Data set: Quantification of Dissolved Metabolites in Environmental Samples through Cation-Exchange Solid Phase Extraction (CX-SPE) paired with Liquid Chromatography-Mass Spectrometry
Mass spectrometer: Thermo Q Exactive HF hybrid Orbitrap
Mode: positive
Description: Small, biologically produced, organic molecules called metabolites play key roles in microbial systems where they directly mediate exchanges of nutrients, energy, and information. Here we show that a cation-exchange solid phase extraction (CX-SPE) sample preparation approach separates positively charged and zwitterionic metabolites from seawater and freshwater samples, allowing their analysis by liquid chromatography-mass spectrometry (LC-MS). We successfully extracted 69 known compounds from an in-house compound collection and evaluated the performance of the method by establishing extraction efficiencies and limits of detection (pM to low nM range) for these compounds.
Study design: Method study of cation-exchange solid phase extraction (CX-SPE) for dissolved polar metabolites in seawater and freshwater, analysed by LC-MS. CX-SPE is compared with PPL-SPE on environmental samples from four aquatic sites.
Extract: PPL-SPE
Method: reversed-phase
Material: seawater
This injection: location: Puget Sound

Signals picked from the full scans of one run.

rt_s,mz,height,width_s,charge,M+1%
830,181.015,1.2e5,32,-,-
831,167.549,8.4e4,12,-,-
832,188.564,2.0e5,18,-,-
832,553.391,1.2e5,3,1,31
833,576.467,8.0e4,3,1,25
836,205.017,1.5e5,201,-,-
838,91.030,1.5e5,8,-,-
839,368.389,1.2e5,4,1,33
842,95.050,1.0e5,43,-,-
842,509.505,6.8e4,4,1,41
844,139.988,1.7e5,257,-,-
846,91.030,1.4e5,2,-,-
846,188.564,1.5e5,16,-,-
847,216.097,1.1e5,74,-,-
848,776.233,2.0e5,2,1,62
848,484.473,1.3e5,5,-,-
848,91.030,1.3e5,3,-,-
850,564.430,9.0e4,3,1,32
853,91.030,1.4e5,6,-,-
853,105.045,1.0e5,340,-,-
856,519.140,7.7e4,3,1,46
858,91.030,1.4e5,3,-,-
859,91.030,1.5e5,3,-,-
859,411.363,6.5e4,3,-,-
861,141.984,6.7e4,165,-,-
863,91.030,1.5e5,3,-,-
863,181.015,1.2e5,100,-,-
863,698.500,7.5e4,3,1,37
865,582.594,1.5e5,4,1,45
865,559.518,2.3e5,4,1,43
866,91.030,1.3e5,5,-,-
871,214.943,1.8e5,300,-,-
871,188.564,1.6e5,14,-,-
871,207.018,6.6e4,115,-,-
872,850.252,1.3e5,3,1,84
872,91.030,1.5e5,5,-,-
875,112.018,2.4e5,217,-,-
877,614.518,4.3e5,4,1,42
877,318.210,2.5e5,3,2,41
877,91.030,1.4e5,5,-,-
877,553.370,1.3e5,3,1,27
878,338.724,7.0e4,3,2,42
878,216.940,1.2e5,278,-,-
879,188.564,1.2e5,34,-,-
879,95.050,8.3e4,42,-,-
884,91.030,1.3e5,4,-,-
886,610.626,1.3e5,4,1,41
887,587.550,2.3e5,4,1,35
888,91.030,1.4e5,1,-,-
892,762.559,2.4e5,3,1,52
893,685.436,1.4e5,3,1,52
894,91.030,1.5e5,4,-,-
895,91.030,1.2e5,3,-,-
897,231.875,1.1e5,156,-,-
899,91.030,1.4e5,8,-,-
903,111.541,9.9e4,56,-,-
906,594.602,7.0e4,5,-,-
907,593.599,1.7e5,5,-,-
907,684.204,4.4e5,3,1,60
909,679.432,1.4e5,3,1,48
912,91.030,1.2e5,4,-,-
914,199.988,2.2e5,2,-,-
914,132.531,1.9e5,184,-,-
914,169.977,6.7e4,2,-,-
917,647.460,4.7e5,3,1,45
919,216.095,7.6e4,32,-,-
920,233.872,1.1e5,151,-,-
920,291.831,7.0e4,129,-,-
922,110.522,8.7e4,4,-,-
923,110.060,1.4e5,381,-,-
924,110.522,8.5e4,1,-,-
925,210.113,1.2e5,325,-,-
927,110.522,7.8e4,2,-,-
928,91.030,1.2e5,15,-,-
930,268.064,6.5e4,263,-,-
930,758.223,2.7e5,4,1,61
930,110.522,8.2e4,3,-,-
933,110.522,7.0e4,2,-,-
934,316.155,8.0e4,292,-,-
936,206.154,2.7e5,358,-,-
936,210.205,7.6e4,263,-,-
937,110.522,8.5e4,4,-,-
940,110.522,7.3e4,3,-,-
943,568.567,2.6e5,6,1,42
944,132.048,1.3e5,329,-,-
945,264.160,1.2e5,310,-,-
947,415.212,1.1e5,270,-,-
947,107.050,4.4e5,487,-,-
947,91.030,1.1e5,81,-,-
948,110.522,6.9e4,4,-,-
951,832.242,1.6e5,5,1,67
959,155.154,2.9e5,339,-,-
959,152.107,2.4e5,400,-,-
959,209.108,1.6e5,329,-,-
960,101.116,3.2e5,351,-,-
977,596.599,6.7e4,6,1,43
979,181.012,8.8e4,102,-,-
984,132.102,2.2e5,298,-,-
984,371.093,6.9e4,198,-,-
986,104.107,7.1e4,145,-,-
